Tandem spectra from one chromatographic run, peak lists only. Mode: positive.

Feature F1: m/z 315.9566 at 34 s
above 30% of base peak:
164.008,179.982
5-30%:
122.925
below 5%:
134.019

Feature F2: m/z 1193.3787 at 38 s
above 30% of base peak:
527.158,689.211
5-30%:
92.982,213.798,365.103

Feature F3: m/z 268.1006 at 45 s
above 30% of base peak:
136.062
5-30%:
236.091
below 5%:
192.065

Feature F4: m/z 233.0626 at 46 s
above 30% of base peak:
233.063
5-30%:
86.097,100.991,168.957,186.968,190.986,191.989,208.997,209.938
below 5%:
116.962,119.962,120.005,144.981,150.947,201.054,204.979

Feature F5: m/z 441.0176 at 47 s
above 30% of base peak:
172.976,190.986,208.997,288.986,306.997
5-30%:
100.991,126.970,128.986,144.981,146.996,154.965,217.002,244.997,270.975,306.956
below 5%:
85.029,110.976,165.007

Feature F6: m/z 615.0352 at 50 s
above 30% of base peak:
98.976,124.991,143.002,161.012,186.991,205.002,223.012,248.992,404.997,423.008
5-30%:
84.960,116.986,168.981,211.029,255.017,267.002,299.007,317.018

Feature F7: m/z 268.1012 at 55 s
above 30% of base peak:
136.062,152.057
5-30%:
236.092
below 5%:
120.081,121.084,164.070

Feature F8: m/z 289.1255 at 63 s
above 30% of base peak:
289.125
5-30%:
90.977,136.991,155.001,180.981,220.934,237.908,271.019
below 5%:
84.960,173.012,186.168,186.991,198.991,217.001,219.898,260.991,265.902,279.001

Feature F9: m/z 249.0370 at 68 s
above 30% of base peak:
249.037
5-30%:
143.008,186.998,225.916
below 5%:
84.960,88.998,92.024,104.053,115.013,124.998,128.162,160.982,168.987,192.911

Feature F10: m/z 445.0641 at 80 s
above 30% of base peak:
154.963,181.014,223.062,253.000,271.010,293.031,311.041,369.047
5-30%:
172.974,194.995,209.010,213.005,241.072,307.044,325.057,369.007,383.063,387.057

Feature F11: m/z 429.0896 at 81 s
above 30% of base peak:
161.018,237.034
5-30%:
118.972,132.987,147.039,175.034,191.029,229.101,237.000
below 5%:
120.987,217.047,267.084

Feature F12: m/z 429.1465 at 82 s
above 30% of base peak:
161.018,237.034
5-30%:
118.972,132.987,147.039,175.034,191.029,236.999,267.084
below 5%:
120.987,217.047,229.101,249.072

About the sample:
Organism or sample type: Stachytarpheta cayennensis
Acquired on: Q Exactive
Method: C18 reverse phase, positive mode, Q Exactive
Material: plant
Latitude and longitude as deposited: 21.64 N, 158.06 W
Extract: methanol-water (4:1)
Dataset: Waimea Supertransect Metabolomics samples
